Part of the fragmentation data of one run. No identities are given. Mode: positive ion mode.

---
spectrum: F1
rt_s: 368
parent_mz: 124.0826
ions:
  115.9639: 100

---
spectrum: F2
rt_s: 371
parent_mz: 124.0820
ions:
  81.0729: 68
  83.0624: 49
  112.0191: 100

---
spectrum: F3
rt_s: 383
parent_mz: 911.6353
ions:
  116.0785: 10
  156.0637: 8
  166.0497: 6
  175.1294: 6
  232.1844: 10
  265.2817: 11
  331.1877: 10
  349.1054: 7
  367.1444: 7
  375.1985: 7
  447.2796: 5
  510.3683: 8
  514.1536: 6
  754.1157: 6
  767.2275: 7
  907.5916: 6
  907.6887: 13
  911.6357: 100

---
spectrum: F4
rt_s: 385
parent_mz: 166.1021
ions:
  84.9582: 12
  124.0853: 31
  148.0870: 10
  148.9750: 6
  149.1015: 10
  153.0443: 8
  166.0988: 100

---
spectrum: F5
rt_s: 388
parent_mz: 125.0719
ions:
  83.0510: 42
  107.0594: 100

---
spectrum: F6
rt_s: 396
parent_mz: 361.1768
ions:
  117.0910: 8
  134.0090: 6
  153.1051: 9
  258.9346: 7
  327.2699: 8
  329.1359: 7
  359.1302: 5
  359.2178: 15
  359.2635: 9
  361.1778: 100

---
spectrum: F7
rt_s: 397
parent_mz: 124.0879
ions:
  90.9473: 3
  124.0870: 100

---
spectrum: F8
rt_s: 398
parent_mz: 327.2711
ions:
  77.0046: 20
  159.0821: 10
  179.1807: 6
  223.1347: 6
  240.1574: 11
  242.8858: 5
  245.1939: 7
  259.2059: 9
  285.2613: 10
  303.2769: 12
  309.2572: 10
  310.3071: 10
  327.2723: 100

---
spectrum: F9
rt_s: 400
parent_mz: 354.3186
ions:
  75.0250: 17
  85.0980: 14
  87.9768: 25
  89.0581: 19
  113.0763: 17
  127.0890: 18
  201.0231: 23
  208.9519: 17
  231.1242: 20
  287.8949: 16
  292.0573: 21
  311.1308: 18
  313.2914: 22
  314.2907: 26
  331.3014: 100
  332.3083: 20
  352.3022: 16
  354.3146: 23

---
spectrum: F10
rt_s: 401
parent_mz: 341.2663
ions:
  77.0012: 6
  83.0839: 7
  131.9309: 8
  133.0077: 8
  133.9688: 6
  151.1513: 11
  201.8875: 6
  217.2057: 6
  244.9405: 7
  323.2350: 5
  325.2046: 6
  339.3016: 6
  341.2643: 100

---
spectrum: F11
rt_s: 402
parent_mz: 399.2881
ions:
  89.0600: 45
  101.0757: 100
  112.0428: 71
  157.0623: 79
  177.0156: 57
  227.0919: 74
  229.9137: 62
  234.0689: 67
  324.9758: 52
  369.9691: 45
  387.0036: 69

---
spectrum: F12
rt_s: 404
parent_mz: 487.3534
ions:
  80.9479: 76
  142.9354: 65
  175.1350: 100
  251.0464: 55
  285.9792: 97
  417.1850: 90
  428.9582: 90
  435.1868: 65
  453.1785: 59
  468.4236: 72
  485.3404: 93

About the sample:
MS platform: maXis
Study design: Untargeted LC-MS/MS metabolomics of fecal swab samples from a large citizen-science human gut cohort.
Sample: run type: blank
Project: AmericanGut3K dataset
Tags: Fecal
